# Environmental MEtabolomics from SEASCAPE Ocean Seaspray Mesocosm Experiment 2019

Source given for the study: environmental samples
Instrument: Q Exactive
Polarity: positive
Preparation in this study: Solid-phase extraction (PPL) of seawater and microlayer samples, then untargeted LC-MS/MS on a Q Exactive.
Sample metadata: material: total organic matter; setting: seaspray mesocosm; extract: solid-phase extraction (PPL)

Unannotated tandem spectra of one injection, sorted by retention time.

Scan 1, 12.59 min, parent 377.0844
- VS [> 50 %]: 377.087
- M [5–20 %]: 123.080	149.023	165.055	193.049	207.065	299.164	303.161	345.169
- W [≤ 5 %]: 137.095	161.096	245.117	257.154	259.134	279.123	327.162

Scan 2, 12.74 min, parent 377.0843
- VS [> 50 %]: 377.088
- M [5–20 %]: 149.023	193.050	299.164	303.160	345.170
- W [≤ 5 %]: 109.065	135.080	149.060	151.075	189.091	197.132	215.107	239.107	245.118	257.117	257.155	285.149

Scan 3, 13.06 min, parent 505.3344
- VS [> 50 %]: 505.351
- M [5–20 %]: 505.243	505.277

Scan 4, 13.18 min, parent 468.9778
- VS [> 50 %]: 174.068	468.978
- S [20–50 %]: 169.013
- M [5–20 %]: 175.076	186.016	326.952
- W [≤ 5 %]: 146.072	149.024	170.017	176.078	185.008	187.024	195.029	208.036	209.045	233.045	296.069	299.966	300.972	301.976	313.035	313.071	324.063	325.069	327.049	341.066	342.073

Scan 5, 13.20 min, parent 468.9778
- VS [> 50 %]: 174.068	468.979
- S [20–50 %]: 169.013
- M [5–20 %]: 175.075	186.016	300.972	326.952
- W [≤ 5 %]: 134.036	146.073	170.017	176.079	187.024	208.038	209.045	233.045	260.941	296.069	299.967	301.976	313.037	313.073	324.063	325.070	327.050	327.954	341.066	342.073	450.966

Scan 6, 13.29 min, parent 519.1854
- VS [> 50 %]: 149.023	447.293
- S [20–50 %]: 193.050	207.065	255.085	305.099	403.099	519.182
- M [5–20 %]: 100.076	157.084	189.055	293.138	295.117	341.064	353.156	461.142
- W [≤ 5 %]: 117.102	139.000	152.034	179.081	227.053	233.081	251.091	363.144	404.107	421.184	448.298	501.452

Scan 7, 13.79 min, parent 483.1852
- VS [> 50 %]: 255.084	367.100
- S [20–50 %]: 157.084	193.050	269.100	353.157	483.182
- M [5–20 %]: 113.023	139.000	149.023	189.055	207.065	237.074	251.088	295.118
- W [≤ 5 %]: 119.086	123.081	133.028	135.080	139.073	145.101	161.095	163.039	163.110	171.065	233.080	309.137

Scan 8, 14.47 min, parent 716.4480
- VS [> 50 %]: 416.256	458.300	586.405
- S [20–50 %]: 328.207	365.126	698.469

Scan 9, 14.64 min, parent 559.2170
- VS [> 50 %]: 149.023	193.050
- S [20–50 %]: 199.076	217.086	341.066	385.092	429.118
- M [5–20 %]: 69.071	133.029	150.027	194.053	218.089	255.087	261.112	281.102	342.069	359.077	386.096	430.121	473.145
- W [≤ 5 %]: 175.039	177.055	189.055	200.079	256.090	282.106	360.080	474.147

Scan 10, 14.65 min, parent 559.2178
- VS [> 50 %]: 149.023	193.050
- S [20–50 %]: 199.076	217.086	341.066	385.092	429.118
- M [5–20 %]: 69.070	133.029	175.039	255.087	261.112	281.103	359.075	473.156
- W [≤ 5 %]: 110.888	128.927	141.054	142.108	177.054	217.751	255.214	311.220	412.918	423.490	471.137	493.323	523.720

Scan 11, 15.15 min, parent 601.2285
- VS [> 50 %]: 523.197	528.200	557.256
- S [20–50 %]: 521.217	529.204	558.259
- M [5–20 %]: 484.209	492.179	494.159	495.250	513.249	522.222	523.133	524.201	528.135	539.229	557.132	557.169	583.236
- W [≤ 5 %]: 149.023	466.199	493.243	497.219	528.101	529.140	530.226	554.197	572.208

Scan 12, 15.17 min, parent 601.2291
- VS [> 50 %]: 523.197	528.200	557.257
- S [20–50 %]: 521.233	524.201	529.221	558.260
- M [5–20 %]: 484.210	492.180	494.158	495.251	497.219	513.250	522.222	523.135	528.135	539.245	557.132	557.170	583.240
- W [≤ 5 %]: 466.200	485.214	528.101	529.141	530.226	540.248	554.197	572.210
